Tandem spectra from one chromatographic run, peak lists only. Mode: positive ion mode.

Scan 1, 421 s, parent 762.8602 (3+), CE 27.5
168.4946 = 3
177.1130 = 8
184.0742 = 10
203.5618 = 3
226.4405 = 4
292.6518 = 4
309.2796 = 100
310.2844 = 17
426.4311 = 4
481.2379 = 11
501.4744 = 4
621.4960 = 6
1306.4377 = 6

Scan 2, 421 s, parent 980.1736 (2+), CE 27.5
157.5756 = 13
157.6865 = 14
184.0203 = 16
220.2809 = 17
307.2642 = 34
309.2799 = 100
356.6141 = 17
373.5317 = 21
615.8665 = 20
697.7245 = 22
741.8632 = 24
1775.7303 = 28

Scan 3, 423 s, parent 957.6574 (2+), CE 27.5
133.0859 = 35
146.5639 = 18
174.7520 = 18
194.3098 = 18
232.9602 = 26
307.2652 = 38
309.2798 = 100
349.5908 = 21
441.1418 = 25
909.4386 = 27
1057.6128 = 30
1390.7891 = 34
1792.6926 = 34

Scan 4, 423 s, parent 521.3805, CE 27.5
73.0114 = 40
73.9603 = 38
91.9486 = 100
91.9545 = 65
127.1127 = 49
184.0751 = 62
292.1534 = 45
321.8646 = 43
327.2540 = 41
355.2839 = 45
377.2665 = 46
521.3843 = 80

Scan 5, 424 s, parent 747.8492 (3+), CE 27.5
184.0739 = 72
272.1000 = 5
309.2797 = 100
310.2835 = 15
506.4537 = 7
2084.3215 = 9

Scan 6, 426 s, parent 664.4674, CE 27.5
82.9939 = 10
91.9525 = 40
146.9823 = 27
155.1743 = 9
391.0624 = 12
446.8968 = 12
540.4760 = 100
551.6892 = 11
664.4592 = 40

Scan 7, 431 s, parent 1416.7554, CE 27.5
147.0279 = 31
156.1359 = 34
298.2085 = 33
306.8301 = 35
444.9799 = 32
569.8237 = 31
706.7403 = 34
739.8162 = 33
1087.6724 = 100

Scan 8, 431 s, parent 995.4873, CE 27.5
69.9792 = 13
77.8965 = 16
89.0602 = 15
91.9485 = 32
91.9543 = 28
133.0873 = 18
285.7077 = 18
506.8568 = 18
518.9543 = 16
540.4761 = 100
664.4681 = 84
723.5408 = 36

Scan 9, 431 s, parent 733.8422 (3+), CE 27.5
174.7309 = 4
176.0616 = 5
177.1126 = 9
179.9360 = 4
184.0741 = 10
223.0622 = 7
235.3053 = 5
265.2530 = 6
309.2791 = 100
310.2823 = 34
316.3240 = 6
325.9641 = 6
375.6882 = 5
684.4052 = 7
1169.6302 = 7

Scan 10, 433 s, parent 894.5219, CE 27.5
86.0965 = 25
91.9513 = 22
146.9823 = 43
295.3520 = 6
309.2788 = 5
621.4885 = 11
629.7394 = 5
643.4722 = 100
767.4707 = 31
826.5255 = 8

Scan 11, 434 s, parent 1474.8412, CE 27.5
126.0558 = 62
138.8376 = 37
144.0658 = 46
186.0767 = 84
204.0868 = 100
264.2697 = 85
551.3574 = 38
998.1215 = 39
1118.0121 = 39
1194.1472 = 41
1373.5425 = 42

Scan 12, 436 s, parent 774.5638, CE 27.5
86.0969 = 3
91.9503 = 6
184.0740 = 100

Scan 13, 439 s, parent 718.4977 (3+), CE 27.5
175.4070 = 5
177.1123 = 5
214.2832 = 4
277.6751 = 5
301.7792 = 5
309.2794 = 100
310.2823 = 13
507.1255 = 6
565.7788 = 7
1790.9597 = 9
1828.2054 = 8

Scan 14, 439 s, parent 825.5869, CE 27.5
70.9403 = 12
79.0861 = 12
86.0969 = 37
91.9492 = 30
146.9826 = 24
184.0741 = 90
309.2776 = 18
642.5155 = 100

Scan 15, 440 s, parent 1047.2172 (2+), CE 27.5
146.1773 = 7
146.9818 = 7
182.1306 = 6
184.0744 = 9
205.2231 = 7
279.6523 = 9
309.2796 = 100
375.9516 = 8
539.7018 = 11
545.4677 = 11
555.5164 = 9
670.4903 = 20
852.5480 = 11
944.8586 = 11
1434.1967 = 12

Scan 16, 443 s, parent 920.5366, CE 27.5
86.0967 = 25
91.9526 = 8
146.9823 = 44
647.5085 = 8
669.4878 = 100
669.6065 = 2
793.4802 = 22
852.5609 = 9

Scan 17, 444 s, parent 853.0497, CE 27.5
67.0546 = 4
71.0733 = 3
79.0546 = 3
81.0702 = 4
86.0967 = 45
91.0546 = 3
91.9512 = 5
93.0702 = 4
95.0860 = 3
105.0702 = 3
117.0702 = 3
131.0859 = 3
146.9822 = 89
184.0740 = 2
489.2413 = 2
513.2369 = 3
647.5049 = 9
648.5084 = 2
669.4877 = 100
670.4933 = 15
793.4832 = 8

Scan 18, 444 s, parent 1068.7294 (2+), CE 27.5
173.6469 = 5
176.5840 = 8
309.2795 = 100
310.2847 = 8
319.3047 = 6
409.5818 = 6
507.6323 = 7
652.4927 = 7
737.4967 = 8
805.4752 = 9
1048.2703 = 9
1986.8723 = 9
2087.8916 = 11

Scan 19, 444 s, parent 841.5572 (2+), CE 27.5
115.9415 = 47
116.4413 = 44
141.6670 = 63
152.6080 = 53
156.3683 = 66
192.3490 = 70
243.5868 = 78
307.4706 = 80
418.1559 = 100
460.1965 = 88
920.2833 = 100

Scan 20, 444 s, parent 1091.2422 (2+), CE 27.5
172.2353 = 20
230.0744 = 22
309.2802 = 100
596.0848 = 30
608.2016 = 26
983.9803 = 40
1047.4062 = 30
1068.0657 = 31
1452.3301 = 37

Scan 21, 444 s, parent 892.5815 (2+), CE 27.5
125.0700 = 7
128.6374 = 7
132.2861 = 7
133.0859 = 24
133.4545 = 7
144.5862 = 8
177.1125 = 9
197.4575 = 11
237.3407 = 11
247.6542 = 10
309.2793 = 100
310.6259 = 11
464.3827 = 13
859.9731 = 16
979.6187 = 16
1032.9460 = 15

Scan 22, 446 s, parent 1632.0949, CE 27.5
115.6424 = 9
131.6767 = 14
146.9819 = 28
182.1717 = 15
311.2594 = 18
333.6639 = 17
461.3904 = 19
516.6713 = 18
619.4630 = 79
669.4846 = 100
743.4662 = 31
793.4902 = 22

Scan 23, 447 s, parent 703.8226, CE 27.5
86.0965 = 4
89.0600 = 8
91.9489 = 12
91.9551 = 5
104.8624 = 3
133.0867 = 6
153.0314 = 3
184.0739 = 100
185.0774 = 29
186.0789 = 13
210.8632 = 3
267.2689 = 3
267.7959 = 3
309.2795 = 16
374.4420 = 3
466.3795 = 3

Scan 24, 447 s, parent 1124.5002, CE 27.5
78.9780 = 16
86.0966 = 21
91.9472 = 29
91.9526 = 75
146.9822 = 36
241.2165 = 21
322.8402 = 19
669.4830 = 100
793.4692 = 59
852.5419 = 36

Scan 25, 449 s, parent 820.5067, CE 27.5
64.9418 = 7
79.9495 = 7
86.0967 = 25
91.9519 = 30
128.8588 = 7
146.9823 = 100
184.0738 = 23
186.0966 = 8
307.9774 = 8
368.4439 = 7
462.4423 = 8
498.0275 = 8
547.4741 = 29
569.4561 = 79
637.4788 = 11
655.6249 = 9
693.4491 = 43
752.5173 = 18

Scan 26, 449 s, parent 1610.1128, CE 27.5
111.1809 = 7
184.0739 = 100
281.6731 = 12
643.6239 = 17
670.4859 = 15
687.6939 = 16
723.0944 = 15
1034.5337 = 16
1214.8451 = 18

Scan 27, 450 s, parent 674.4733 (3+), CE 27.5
140.4099 = 30
161.0449 = 29
177.9827 = 30
178.9216 = 29
203.9747 = 39
225.8297 = 41
308.9367 = 44
309.2794 = 100
451.6276 = 46
493.4549 = 49
558.0996 = 54
764.0711 = 55

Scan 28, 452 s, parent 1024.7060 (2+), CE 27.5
153.5513 = 4
173.0367 = 4
232.5777 = 5
234.1981 = 5
300.3299 = 6
303.4416 = 5
309.2795 = 100
546.7033 = 6
693.4473 = 8
740.3308 = 6
752.5200 = 14
1053.1809 = 8
1212.6008 = 8
1374.4194 = 8
1408.7278 = 7
1414.4729 = 8
2034.6750 = 8

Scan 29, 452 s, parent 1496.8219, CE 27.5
148.1211 = 12
150.9409 = 8
169.9664 = 8
241.9936 = 10
387.0352 = 11
403.8556 = 9
405.6770 = 9
459.3854 = 10
856.3899 = 9
986.6521 = 15
1189.7379 = 100
1310.3875 = 11

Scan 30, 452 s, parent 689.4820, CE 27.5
86.0966 = 3
184.0739 = 100

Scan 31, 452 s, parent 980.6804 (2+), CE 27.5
173.3821 = 5
214.0662 = 5
282.7855 = 7
309.2796 = 100
310.2832 = 22
411.5634 = 7
446.6231 = 8
548.8846 = 7
914.0035 = 10
925.6528 = 8

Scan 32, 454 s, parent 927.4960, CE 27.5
65.0779 = 5
89.0600 = 11
91.9524 = 16
129.8992 = 6
209.1465 = 6
286.9913 = 100
473.1484 = 8
771.5490 = 7
882.4089 = 8
922.1407 = 7

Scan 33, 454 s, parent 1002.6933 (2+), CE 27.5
145.1974 = 3
165.1663 = 3
184.6104 = 3
309.2796 = 100
310.2821 = 19
942.5218 = 5

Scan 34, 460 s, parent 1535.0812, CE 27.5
134.1751 = 8
139.6793 = 7
146.9821 = 100
155.9317 = 8
158.5429 = 8
160.3539 = 10
198.0915 = 12
250.2858 = 9
416.5247 = 9
445.1328 = 10
470.9439 = 10
491.9919 = 9
573.4868 = 16
595.4700 = 78
596.4785 = 45
719.4678 = 40
720.4645 = 28
778.5248 = 34
779.5345 = 27
1095.7317 = 9
1168.5658 = 11
1323.6836 = 13
1381.1969 = 9

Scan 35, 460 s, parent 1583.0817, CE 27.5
109.5750 = 20
121.0190 = 23
146.9816 = 100
206.7760 = 33
240.3506 = 37
340.0279 = 37
466.6489 = 39
499.9421 = 45
595.4694 = 94
643.4754 = 52
645.4849 = 85
646.4908 = 56
799.9517 = 51
862.1733 = 49
897.5471 = 51

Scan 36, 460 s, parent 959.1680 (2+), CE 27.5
133.0862 = 17
135.8331 = 3
156.8032 = 4
177.1122 = 4
202.1780 = 5
232.9989 = 4
235.7721 = 5
305.9680 = 5
309.2791 = 100
309.3100 = 8
310.2843 = 16
366.9034 = 6
451.8315 = 6
1532.0242 = 8
1857.9368 = 8

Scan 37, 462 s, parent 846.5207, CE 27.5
79.9403 = 3
81.0701 = 4
86.0967 = 42
89.0603 = 3
91.9477 = 5
91.9540 = 7
109.1022 = 3
146.9822 = 100
154.1413 = 2
162.9560 = 7
164.9923 = 2
194.2056 = 3
309.9363 = 2
418.2792 = 2
465.2395 = 4
484.1505 = 3
518.7847 = 3
573.4898 = 24
595.4717 = 100
638.1166 = 3
680.6489 = 3
719.4644 = 35
778.5374 = 29

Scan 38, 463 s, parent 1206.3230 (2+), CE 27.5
337.2754 = 3
380.9857 = 2
489.2393 = 3
528.4769 = 4
552.7822 = 2
573.4924 = 7
595.4722 = 34
596.4751 = 8
623.4985 = 3
645.4872 = 100
646.4903 = 29
647.4930 = 3
652.4725 = 4
719.4656 = 19
720.4717 = 4
769.4808 = 35
770.4826 = 13
778.5361 = 21
779.5422 = 6
828.5519 = 44
829.5519 = 16
1176.0638 = 3

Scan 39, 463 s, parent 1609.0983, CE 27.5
138.6920 = 5
146.9818 = 36
184.0740 = 14
196.4148 = 7
198.0902 = 8
595.4748 = 22
619.4746 = 28
620.4785 = 18
645.4866 = 100
646.4937 = 19
719.4712 = 14
769.4899 = 13
770.4859 = 11
828.5628 = 25
1127.5406 = 11

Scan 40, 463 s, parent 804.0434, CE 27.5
86.0967 = 6
91.9515 = 2
146.9824 = 4
184.0739 = 100
620.4718 = 4

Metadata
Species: Mus musculus
MS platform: Thermo Q Exactive Orbitrap
Treatment: dimethyl fumarate
Medium: control diet
Material: blood plasma
This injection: sample source: Plasma; chromatography: Reversed phase; Thermo Acclaim C30 (150 x 2.1mm,3um); diet: ctrl
Project: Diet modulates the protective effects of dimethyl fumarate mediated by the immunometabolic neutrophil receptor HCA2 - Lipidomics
